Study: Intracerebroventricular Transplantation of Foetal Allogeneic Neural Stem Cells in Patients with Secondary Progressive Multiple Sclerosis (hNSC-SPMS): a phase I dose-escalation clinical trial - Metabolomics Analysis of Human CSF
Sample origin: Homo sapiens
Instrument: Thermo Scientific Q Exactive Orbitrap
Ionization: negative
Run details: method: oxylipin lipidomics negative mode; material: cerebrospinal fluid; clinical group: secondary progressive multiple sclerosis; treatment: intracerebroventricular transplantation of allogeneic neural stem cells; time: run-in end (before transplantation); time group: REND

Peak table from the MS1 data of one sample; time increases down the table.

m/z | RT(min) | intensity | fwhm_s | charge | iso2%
465.278 | 4.14 | 6.9e4 | 2 | 1 | 23
315.135 | 4.14 | 4.7e4 | 2 | - | -
487.260 | 4.14 | 4.5e4 | 2 | - | -
387.134 | 4.14 | 3.0e4 | 2 | - | -
405.107 | 4.14 | 2.8e4 | 3 | - | -
127.039 | 4.14 | 2.5e4 | 15 | - | -
317.106 | 4.14 | 2.3e4 | 5 | - | -
369.190 | 4.14 | 2.2e4 | 2 | - | -
475.307 | 4.15 | 2.7e5 | 2 | 1 | -
497.289 | 4.15 | 1.6e5 | 2 | 1 | -
277.145 | 4.15 | 9.0e4 | 3 | - | -
565.276 | 4.15 | 2.6e4 | 2 | - | -
422.328 | 4.15 | 2.3e4 | 2 | - | -
249.978 | 4.16 | 5.9e4 | 20 | - | -
311.063 | 4.16 | 5.1e4 | 6 | - | -
575.070 | 4.16 | 3.1e4 | 2 | - | -
499.072 | 4.16 | 3.0e4 | 2 | - | -
387.239 | 4.17 | 7.0e4 | 2 | 1 | -
530.050 | 4.17 | 3.0e4 | 2 | - | -
581.048 | 4.17 | 2.7e4 | 2 | - | -
376.025 | 4.17 | 2.4e4 | 3 | - | -
513.059 | 4.18 | 3.1e5 | 2 | 1 | 25
304.964 | 4.18 | 2.1e5 | 2 | - | -
423.010 | 4.18 | 2.0e5 | 2 | 1 | 16
232.924 | 4.18 | 1.1e5 | 2 | - | -
495.049 | 4.18 | 8.6e4 | 3 | 1 | 20
557.086 | 4.18 | 8.1e4 | 2 | 1 | 27
350.970 | 4.18 | 5.6e4 | 2 | - | -
627.037 | 4.18 | 5.5e4 | 2 | 1 | 41
512.979 | 4.18 | 5.4e4 | 2 | - | -
347.011 | 4.18 | 4.7e4 | 2 | - | -
305.964 | 4.18 | 4.3e4 | 2 | - | -
274.972 | 4.18 | 4.2e4 | 2 | - | -
434.963 | 4.18 | 4.1e4 | 2 | - | -
313.182 | 4.18 | 3.8e4 | 2 | - | -
284.974 | 4.18 | 3.2e4 | 3 | - | -
489.017 | 4.18 | 3.2e4 | 2 | - | -
380.996 | 4.18 | 2.4e4 | 2 | - | -
551.087 | 4.18 | 2.2e4 | 2 | - | -
271.228 | 4.19 | 1.4e5 | 7 | 1 | -
289.937 | 4.19 | 5.5e4 | 20 | - | -
303.989 | 4.19 | 4.3e4 | 20 | - | -
795.376 | 4.20 | 2.7e4 | 3 | 1 | -
323.107 | 4.21 | 1.0e5 | 3 | - | -
265.599 | 4.21 | 4.6e4 | 2 | - | -
325.104 | 4.21 | 3.7e4 | 3 | - | -
377.162 | 4.21 | 3.4e4 | 2 | - | -
401.123 | 4.21 | 3.1e4 | 3 | - | -
365.073 | 4.21 | 2.7e4 | 2 | - | -
292.995 | 4.21 | 2.6e4 | 2 | - | -
391.271 | 4.21 | 2.2e4 | 1 | - | -
264.695 | 4.22 | 3.5e4 | 2 | - | -
161.893 | 4.22 | 2.8e4 | 20 | - | -
385.308 | 4.22 | 2.7e4 | 3 | - | -
301.023 | 4.22 | 3.1e5 | 3 | - | -
425.054 | 4.22 | 2.2e5 | 2 | 1 | 48
365.140 | 4.22 | 1.0e5 | 6 | 1 | -
435.082 | 4.22 | 6.9e4 | 4 | 1 | 17
226.987 | 4.22 | 6.6e4 | 2 | - | -
302.023 | 4.22 | 4.2e4 | 2 | - | -
479.108 | 4.22 | 3.8e4 | 3 | - | -
355.112 | 4.22 | 3.0e4 | 6 | - | -
223.376 | 4.23 | 1.9e5 | 2 | - | -
349.055 | 4.23 | 1.2e5 | 3 | 1 | 42
222.679 | 4.23 | 9.7e4 | 3 | - | -
500.073 | 4.23 | 9.3e4 | 2 | - | -
283.086 | 4.23 | 8.6e4 | 2 | - | -
291.016 | 4.23 | 8.3e4 | 2 | - | -
222.684 | 4.23 | 7.4e4 | 3 | - | -
233.028 | 4.23 | 5.6e4 | 2 | - | -
367.014 | 4.23 | 3.6e4 | 2 | - | -
439.054 | 4.23 | 3.6e4 | 2 | - | -
381.054 | 4.23 | 2.9e4 | 1 | - | -
503.067 | 4.23 | 2.5e4 | 2 | - | -
223.379 | 4.23 | 5.8e4 | 2 | - | -
319.123 | 4.23 | 2.6e4 | 8 | - | -
383.242 | 4.24 | 1.7e5 | 2 | 1 | -
240.064 | 4.24 | 6.9e4 | 3 | - | -
451.230 | 4.24 | 2.6e4 | 2 | - | -
351.231 | 4.24 | 2.6e4 | 2 | - | -
343.170 | 4.25 | 1.6e5 | 2 | 1 | -
373.213 | 4.25 | 2.9e4 | 2 | - | -
559.385 | 4.25 | 6.2e4 | 5 | 1 | -
243.197 | 4.25 | 4.6e4 | 3 | - | -
313.239 | 4.26 | 6.9e4 | 3 | - | -
284.974 | 4.26 | 6.4e4 | 4 | - | -
321.174 | 4.26 | 2.8e4 | 2 | - | -
445.085 | 4.27 | 3.4e5 | 4 | 1 | 24
499.072 | 4.27 | 2.4e5 | 4 | - | -
509.101 | 4.27 | 1.7e5 | 2 | 1 | 26
463.096 | 4.27 | 1.5e5 | 2 | 1 | 19
501.069 | 4.27 | 1.4e5 | 3 | 1 | -
242.038 | 4.27 | 7.3e4 | 3 | - | -
553.128 | 4.27 | 6.0e4 | 2 | 1 | 27
433.141 | 4.27 | 9.4e4 | 3 | 1 | -
229.180 | 4.27 | 3.7e4 | 5 | - | -
393.105 | 4.28 | 2.3e4 | 5 | - | -
375.025 | 4.28 | 1.3e5 | 5 | 1 | 17
436.971 | 4.28 | 1.0e5 | 2 | 1 | 22
409.022 | 4.28 | 9.3e4 | 2 | 1 | 36
377.039 | 4.28 | 4.0e4 | 2 | - | -
441.033 | 4.28 | 2.8e4 | 2 | - | -
365.231 | 4.28 | 2.4e4 | 3 | - | -
346.920 | 4.28 | 2.2e4 | 2 | - | -
297.244 | 4.29 | 2.9e5 | 3 | 1 | -
311.223 | 4.29 | 1.7e5 | 2 | 1 | -
573.026 | 4.29 | 8.1e4 | 2 | 1 | 27
277.184 | 4.29 | 6.0e4 | 5 | - | -
562.998 | 4.29 | 5.2e4 | 2 | 1 | 65
333.205 | 4.29 | 4.1e4 | 2 | - | -
595.008 | 4.29 | 3.8e4 | 2 | 1 | -
171.138 | 4.29 | 2.9e4 | 4 | - | -
167.019 | 4.30 | 2.1e5 | 4 | - | -
299.223 | 4.30 | 4.5e4 | 4 | - | -
195.014 | 4.30 | 3.5e4 | 2 | - | -
307.047 | 4.30 | 6.3e4 | 2 | - | -
485.020 | 4.30 | 5.2e4 | 2 | - | -
365.035 | 4.30 | 4.5e4 | 2 | - | -
433.012 | 4.31 | 3.1e4 | 4 | - | -
479.017 | 4.31 | 2.4e4 | 3 | - | -
295.228 | 4.32 | 2.2e4 | 6 | - | -
404.338 | 4.32 | 5.1e4 | 3 | - | -
403.110 | 4.33 | 7.9e4 | 3 | 1 | 22
525.041 | 4.33 | 5.0e4 | 3 | 1 | -
541.037 | 4.33 | 2.4e4 | 3 | - | -
415.318 | 4.33 | 1.9e5 | 2 | 1 | -
317.071 | 4.33 | 1.9e5 | 3 | - | -
627.165 | 4.33 | 1.5e5 | 1 | 1 | 42
387.097 | 4.33 | 1.1e5 | 2 | - | -
269.034 | 4.33 | 9.5e4 | 3 | - | -
313.658 | 4.33 | 7.7e4 | 4 | - | -
381.054 | 4.33 | 6.6e4 | 3 | 1 | 24
243.036 | 4.33 | 5.3e4 | 3 | - | -
519.103 | 4.33 | 5.3e4 | 1 | - | -
353.049 | 4.33 | 4.4e4 | 3 | - | -
558.017 | 4.33 | 4.4e4 | 2 | - | -
458.001 | 4.33 | 3.8e4 | 3 | - | -
413.003 | 4.33 | 3.7e4 | 3 | - | -
415.004 | 4.33 | 2.8e4 | 3 | - | -
416.002 | 4.33 | 2.5e4 | 3 | - | -
240.064 | 4.34 | 7.6e4 | 4 | - | -
312.499 | 4.34 | 6.1e4 | 3 | - | -
363.077 | 4.34 | 4.9e4 | 2 | - | -
680.076 | 4.34 | 3.3e4 | 1 | - | -
292.995 | 4.34 | 2.8e4 | 3 | - | -
472.339 | 4.34 | 2.7e4 | 2 | - | -
434.992 | 4.34 | 2.4e4 | 3 | - | -
213.113 | 4.34 | 2.2e4 | 20 | - | -
463.059 | 4.35 | 1.5e5 | 3 | 1 | 25
517.046 | 4.35 | 7.8e4 | 3 | 1 | 67
459.007 | 4.35 | 6.7e4 | 3 | - | -
437.025 | 4.35 | 5.6e4 | 2 | - | -
299.259 | 4.35 | 4.9e4 | 5 | - | -
318.980 | 4.35 | 4.4e4 | 2 | - | -
527.075 | 4.35 | 3.9e4 | 2 | - | -
315.196 | 4.35 | 2.5e4 | 2 | - | -
409.273 | 4.35 | 1.3e5 | 2 | 1 | 28
291.161 | 4.35 | 3.8e4 | 4 | - | -
339.200 | 4.35 | 3.4e4 | 8 | - | -
204.940 | 4.35 | 2.5e4 | 30 | - | -
225.007 | 4.36 | 3.2e5 | 6 | - | -
521.083 | 4.36 | 3.0e5 | 2 | 1 | 30
585.099 | 4.36 | 1.5e5 | 2 | 1 | 37
575.070 | 4.36 | 1.2e5 | 2 | 1 | 54
313.654 | 4.36 | 4.1e4 | 3 | - | -
456.345 | 4.36 | 2.5e4 | 2 | - | -
785.507 | 4.36 | 2.3e4 | 2 | - | -
300.026 | 4.36 | 2.8e5 | 6 | - | -
301.023 | 4.36 | 1.7e5 | 6 | - | -
279.164 | 4.36 | 8.4e4 | 3 | 1 | -
367.014 | 4.36 | 3.0e4 | 3 | - | -
407.257 | 4.37 | 1.2e5 | 2 | - | -
377.162 | 4.37 | 9.5e4 | 2 | - | -
409.254 | 4.37 | 4.5e4 | 1 | - | -
448.065 | 4.38 | 7.8e4 | 4 | - | -
567.088 | 4.38 | 3.7e4 | 3 | - | -
321.174 | 4.38 | 2.3e4 | 2 | - | -
154.086 | 4.39 | 8.3e4 | 13 | - | -
153.002 | 4.39 | 3.1e5 | 2 | - | -
137.026 | 4.39 | 3.1e5 | 3 | - | -
133.985 | 4.39 | 2.9e5 | 3 | - | -
427.067 | 4.39 | 2.2e5 | 3 | 1 | -
152.967 | 4.39 | 1.6e5 | 3 | - | -
233.028 | 4.39 | 1.5e5 | 3 | - | -
477.129 | 4.39 | 1.5e5 | 3 | - | -
136.972 | 4.39 | 1.3e5 | 2 | - | -
409.022 | 4.39 | 1.2e5 | 4 | - | -
301.006 | 4.39 | 1.0e5 | 3 | - | -
212.045 | 4.39 | 8.7e4 | 3 | - | -
248.080 | 4.39 | 6.4e4 | 2 | - | -
323.220 | 4.39 | 5.9e4 | 3 | - | -
144.065 | 4.39 | 5.1e4 | 3 | - | -
357.014 | 4.40 | 2.6e5 | 5 | 1 | -
168.019 | 4.40 | 1.9e5 | 2 | - | -
632.036 | 4.40 | 1.7e5 | 4 | 1 | -
193.035 | 4.40 | 1.3e5 | 2 | - | -
166.775 | 4.40 | 1.1e5 | 3 | - | -
358.993 | 4.40 | 9.0e4 | 3 | - | -
151.987 | 4.40 | 8.9e4 | 2 | - | -
148.620 | 4.40 | 8.6e4 | 3 | - | -
164.587 | 4.40 | 8.0e4 | 3 | - | -
152.984 | 4.40 | 6.7e4 | 2 | - | -
224.031 | 4.40 | 1.9e5 | 9 | - | -
532.020 | 4.40 | 1.1e5 | 4 | - | -
132.976 | 4.40 | 1.1e5 | 3 | - | -
213.042 | 4.40 | 7.6e4 | 3 | - | -
377.039 | 4.40 | 4.9e4 | 5 | - | -
221.154 | 4.41 | 2.3e5 | 2 | - | -
487.022 | 4.41 | 1.4e5 | 2 | - | -
179.019 | 4.41 | 1.3e5 | 3 | - | -
165.815 | 4.41 | 8.0e4 | 3 | - | -
432.032 | 4.41 | 1.4e5 | 3 | - | -
532.987 | 4.41 | 8.4e4 | 4 | - | -
451.023 | 4.41 | 6.2e4 | 2 | - | -
138.055 | 4.41 | 5.6e4 | 1 | - | -
729.365 | 4.42 | 6.5e4 | 2 | - | -
134.894 | 4.42 | 4.3e4 | 2 | - | -
327.254 | 4.42 | 2.7e5 | 3 | 1 | -
250.145 | 4.42 | 1.3e5 | 2 | - | -
241.181 | 4.42 | 6.1e4 | 3 | - | -
488.022 | 4.42 | 5.6e4 | 1 | - | -
499.072 | 4.42 | 5.5e4 | 2 | - | -
359.010 | 4.42 | 5.1e4 | 3 | - | -
455.072 | 4.42 | 4.5e4 | 2 | - | -
243.160 | 4.42 | 3.2e4 | 2 | - | -
240.064 | 4.43 | 8.5e4 | 8 | - | -
446.085 | 4.43 | 7.2e4 | 2 | - | -
339.200 | 4.43 | 6.9e4 | 3 | - | -
379.269 | 4.43 | 3.9e4 | 1 | - | -
128.034 | 4.43 | 3.9e4 | 2 | - | -
289.937 | 4.43 | 2.4e4 | 2 | - | -
101.932 | 4.44 | 5.5e4 | 7 | - | -
137.071 | 4.44 | 5.3e4 | 3 | - | -
187.097 | 4.44 | 5.0e4 | 23 | - | -
499.091 | 4.44 | 5.0e4 | 3 | - | -
215.009 | 4.44 | 4.3e4 | 2 | - | -
639.034 | 4.44 | 4.1e4 | 1 | - | -
160.892 | 4.44 | 3.2e4 | 1 | - | -
541.036 | 4.44 | 3.1e4 | 1 | - | -
167.081 | 4.44 | 3.1e4 | 1 | - | -
161.893 | 4.44 | 3.1e4 | 2 | - | -
645.066 | 4.44 | 3.4e5 | 3 | 1 | 42
379.156 | 4.44 | 2.9e5 | 7 | 1 | -
635.037 | 4.44 | 1.9e5 | 2 | 1 | 64
523.062 | 4.44 | 1.1e5 | 2 | - | -
420.305 | 4.44 | 1.1e5 | 2 | - | -
369.127 | 4.44 | 8.8e4 | 5 | - | -
277.184 | 4.44 | 8.7e4 | 1 | - | -
407.257 | 4.44 | 4.6e4 | 2 | - | -
449.060 | 4.44 | 4.5e4 | 1 | - | -
447.144 | 4.44 | 4.2e4 | 2 | - | -
498.094 | 4.44 | 4.1e4 | 1 | - | -
583.138 | 4.44 | 4.0e4 | 2 | - | -
689.091 | 4.44 | 3.9e4 | 1 | - | -
183.011 | 4.44 | 3.6e4 | 6 | - | -
159.893 | 4.44 | 3.6e4 | 2 | - | -
501.069 | 4.44 | 3.4e4 | 2 | - | -
199.133 | 4.45 | 5.2e4 | 2 | - | -
203.059 | 4.45 | 5.2e4 | 3 | - | -
323.169 | 4.45 | 4.7e4 | 4 | - | -
103.039 | 4.46 | 1.2e5 | 3 | - | -
126.055 | 4.46 | 6.0e4 | 23 | - | -
112.039 | 4.46 | 3.1e4 | 2 | - | -
117.018 | 4.46 | 2.9e4 | 8 | - | -
701.253 | 4.46 | 3.0e5 | 3 | 1 | 39
360.083 | 4.46 | 2.3e5 | 3 | - | -
762.151 | 4.46 | 2.1e5 | 2 | 1 | 50
488.108 | 4.46 | 1.2e5 | 4 | - | -
501.051 | 4.46 | 9.7e4 | 4 | - | -
102.779 | 4.46 | 5.7e4 | 2 | - | -
539.094 | 4.47 | 3.0e5 | 2 | 1 | 21
477.093 | 4.47 | 2.9e5 | 3 | 1 | 37
689.111 | 4.47 | 2.7e5 | 2 | 1 | 56
350.970 | 4.47 | 2.7e5 | 2 | 1 | -
226.986 | 4.47 | 2.6e5 | 2 | - | -
465.055 | 4.47 | 2.5e5 | 2 | 1 | -
761.151 | 4.47 | 2.3e5 | 2 | - | -
301.006 | 4.47 | 2.3e5 | 3 | - | -
305.964 | 4.47 | 1.9e5 | 2 | - | -
274.972 | 4.47 | 1.7e5 | 2 | - | -
527.020 | 4.47 | 1.7e5 | 2 | 1 | -
306.961 | 4.47 | 1.7e5 | 2 | - | -
717.105 | 4.47 | 1.6e5 | 2 | 1 | 61
491.089 | 4.47 | 1.5e5 | 2 | - | -
363.042 | 4.47 | 1.3e5 | 3 | - | -
287.044 | 4.47 | 1.3e5 | 2 | - | -
634.015 | 4.47 | 1.2e5 | 3 | - | -
641.107 | 4.47 | 1.0e5 | 1 | - | -
653.088 | 4.47 | 1.0e5 | 1 | - | -
469.044 | 4.47 | 9.5e4 | 3 | - | -
302.985 | 4.47 | 9.2e4 | 3 | - | -
525.039 | 4.47 | 9.0e4 | 3 | - | -
266.963 | 4.47 | 9.0e4 | 3 | - | -
473.029 | 4.47 | 8.0e4 | 2 | - | -
388.859 | 4.47 | 7.9e4 | 3 | - | -
507.104 | 4.47 | 7.9e4 | 3 | - | -
102.955 | 4.47 | 6.8e4 | 6 | - | -
485.055 | 4.47 | 6.7e4 | 2 | - | -
282.984 | 4.47 | 6.6e4 | 2 | - | -
234.921 | 4.47 | 6.4e4 | 1 | - | -
128.958 | 4.47 | 6.2e4 | 3 | - | -
657.158 | 4.47 | 5.9e4 | 23 | - | -
154.946 | 4.47 | 4.0e4 | 4 | - | -
388.283 | 4.47 | 3.4e5 | 3 | 1 | -
208.975 | 4.47 | 3.2e5 | 3 | - | -
503.069 | 4.47 | 2.8e5 | 3 | 1 | 14
465.092 | 4.47 | 2.7e5 | 3 | 1 | -
434.129 | 4.47 | 2.6e5 | 2 | - | -
361.081 | 4.47 | 1.8e5 | 2 | - | -
434.145 | 4.47 | 1.8e5 | 3 | - | -
376.042 | 4.47 | 1.7e5 | 7 | - | -
417.071 | 4.47 | 1.6e5 | 2 | - | -
507.139 | 4.47 | 1.6e5 | 3 | 1 | -
389.280 | 4.47 | 1.2e5 | 3 | - | -
433.013 | 4.47 | 1.1e5 | 4 | - | -
667.048 | 4.47 | 1.0e5 | 2 | 1 | -
487.054 | 4.47 | 9.8e4 | 3 | - | -
390.262 | 4.47 | 9.3e4 | 2 | - | -
505.124 | 4.47 | 8.1e4 | 2 | - | -
530.004 | 4.47 | 7.6e4 | 3 | - | -
529.305 | 4.47 | 7.5e4 | 2 | - | -
480.973 | 4.47 | 6.3e4 | 3 | - | -
388.866 | 4.47 | 6.3e4 | 3 | - | -
519.140 | 4.47 | 6.0e4 | 4 | - | -
525.056 | 4.47 | 5.2e4 | 5 | - | -
209.975 | 4.47 | 3.5e4 | 2 | - | -
376.023 | 4.48 | 1.6e5 | 2 | - | -
583.432 | 4.48 | 1.3e5 | 3 | - | -
283.994 | 4.48 | 1.2e5 | 2 | - | -
483.060 | 4.48 | 1.2e5 | 4 | - | -
448.064 | 4.48 | 1.1e5 | 6 | - | -
171.027 | 4.48 | 9.2e4 | 23 | - | -
244.997 | 4.48 | 8.6e4 | 3 | - | -
431.124 | 4.48 | 7.0e4 | 4 | - | -
491.107 | 4.48 | 7.0e4 | 3 | - | -
526.041 | 4.48 | 6.6e4 | 3 | - | -
558.990 | 4.48 | 6.1e4 | 3 | - | -
482.970 | 4.48 | 5.5e4 | 3 | - | -
503.049 | 4.48 | 5.4e4 | 2 | - | -
208.970 | 4.48 | 4.2e4 | 3 | - | -
134.046 | 4.48 | 3.4e4 | 6 | - | -
127.037 | 4.48 | 3.3e4 | 15 | - | -
421.227 | 4.48 | 2.8e5 | 2 | 1 | -
441.252 | 4.48 | 2.5e5 | 2 | 1 | -
485.278 | 4.48 | 1.3e5 | 2 | - | -
180.972 | 4.48 | 1.3e5 | 5 | - | -
284.992 | 4.48 | 7.3e4 | 3 | - | -
489.001 | 4.48 | 6.2e4 | 5 | - | -
569.067 | 4.49 | 1.0e5 | 3 | - | -
458.050 | 4.49 | 6.0e4 | 1 | - | -
169.034 | 4.49 | 3.6e4 | 3 | - | -
593.039 | 4.49 | 3.4e4 | 1 | - | -
523.062 | 4.49 | 1.9e5 | 2 | 1 | -
451.023 | 4.49 | 9.2e4 | 2 | - | -
380.159 | 4.49 | 4.2e4 | 4 | - | -
474.093 | 4.49 | 3.9e4 | 1 | - | -
112.039 | 4.49 | 2.9e4 | 15 | - | -
313.238 | 4.50 | 6.2e4 | 3 | - | -
593.123 | 4.50 | 5.0e4 | 18 | - | -
613.338 | 4.50 | 4.0e4 | 1 | - | -
729.480 | 4.50 | 3.8e4 | 3 | - | -
168.102 | 4.50 | 3.8e4 | 18 | - | -
248.080 | 4.50 | 3.6e4 | 5 | - | -
153.102 | 4.50 | 3.4e4 | 19 | - | -
213.113 | 4.50 | 3.1e4 | 4 | - | -
242.943 | 4.50 | 2.4e4 | 18 | - | -
583.139 | 4.51 | 4.6e4 | 10 | - | -
156.980 | 4.51 | 3.9e4 | 19 | - | -
465.111 | 4.51 | 3.8e4 | 19 | - | -
207.087 | 4.51 | 2.9e4 | 5 | - | -
447.064 | 4.51 | 2.6e5 | 5 | - | -
146.982 | 4.51 | 6.9e4 | 24 | - | -
131.034 | 4.51 | 2.7e4 | 15 | - | -
256.236 | 4.51 | 2.6e4 | 18 | - | -
285.207 | 4.51 | 2.3e4 | 12 | - | -
411.020 | 4.52 | 5.9e4 | 3 | - | -
423.044 | 4.52 | 5.4e4 | 2 | - | -
463.078 | 4.52 | 5.4e4 | 2 | - | -
135.044 | 4.52 | 3.4e4 | 19 | - | -
114.933 | 4.52 | 2.9e4 | 18 | - | -
298.247 | 4.52 | 2.6e4 | 4 | - | -
291.200 | 4.52 | 5.0e4 | 9 | - | -
619.289 | 4.52 | 4.3e4 | 2 | - | -
313.043 | 4.52 | 3.8e4 | 5 | - | -
479.019 | 4.52 | 3.3e4 | 2 | - | -
410.021 | 4.52 | 3.3e4 | 3 | - | -
298.157 | 4.52 | 3.3e4 | 18 | - | -
588.331 | 4.53 | 3.4e4 | 1 | - | -
345.132 | 4.53 | 5.6e4 | 3 | - | -
127.039 | 4.53 | 2.2e4 | 17 | - | -
327.094 | 4.54 | 2.6e4 | 2 | - | -
153.066 | 4.54 | 2.4e4 | 18 | - | -
341.270 | 4.55 | 6.6e4 | 3 | 1 | -
159.893 | 4.55 | 3.9e4 | 18 | - | -
499.072 | 4.55 | 3.3e4 | 3 | - | -
789.423 | 4.55 | 3.1e4 | 4 | 1 | -
315.254 | 4.55 | 2.2e4 | 18 | - | -
612.331 | 4.55 | 6.4e4 | 2 | - | -
289.937 | 4.55 | 3.5e4 | 18 | - | -
216.124 | 4.55 | 3.3e4 | 18 | - | -
